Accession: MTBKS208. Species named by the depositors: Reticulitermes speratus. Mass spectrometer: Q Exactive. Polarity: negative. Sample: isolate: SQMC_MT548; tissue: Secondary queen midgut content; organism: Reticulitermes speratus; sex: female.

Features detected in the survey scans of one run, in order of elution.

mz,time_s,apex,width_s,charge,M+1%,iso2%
601.7935,1897,1.3e4,50,-,-,-
727.5000,1899,4.0e4,18,1,46,-
712.4920,1899,3.4e4,24,1,47,-
743.4735,1899,3.1e4,18,-,-,-
850.5597,1899,2.1e4,16,-,-,-
816.5577,1899,1.9e4,10,-,-,-
437.8460,1899,1.4e4,89,-,-,-
703.2621,1899,1.4e4,12,-,-,-
709.4898,1901,2.5e4,28,1,44,-
760.5583,1901,2.0e4,12,-,-,-
361.9704,1901,1.7e4,170,-,-,-
563.1270,1901,1.4e4,68,-,-,-
725.4645,1903,1.4e4,14,-,-,-
292.9869,1903,1.3e4,52,-,-,-
910.5222,1905,1.7e4,16,-,-,-
363.8918,1905,1.3e4,25,-,-,-
630.8016,1905,1.3e4,38,-,-,-
894.5469,1909,2.9e4,9,-,-,-
771.5170,1909,2.7e4,11,1,76,-
852.5733,1909,1.9e4,14,-,-,-
631.5176,1909,1.7e4,17,-,-,-
496.8253,1909,1.4e4,17,-,-,-
472.8349,1910,4.1e4,21,-,-,-
488.8084,1910,3.6e4,14,-,-,-
443.8306,1910,2.3e4,14,-,-,-
349.8684,1910,1.9e4,11,-,-,-
377.9375,1910,1.8e4,167,-,-,-
411.8815,1910,1.3e4,93,-,-,-
435.8936,1910,1.3e4,44,-,-,-
790.5228,1912,3.9e4,18,-,-,-
313.9681,1912,3.8e4,22,-,-,-
469.1375,1912,3.2e4,56,-,-,-
266.9683,1914,3.5e4,22,-,-,-
232.9310,1914,3.4e4,26,-,-,-
227.8938,1914,3.2e4,8,-,-,-
424.8177,1914,3.1e4,51,-,-,-
371.0039,1914,3.0e4,10,-,-,-
363.9550,1914,2.9e4,36,-,-,-
439.8874,1914,2.9e4,46,-,-,-
418.8449,1914,2.4e4,19,-,-,-
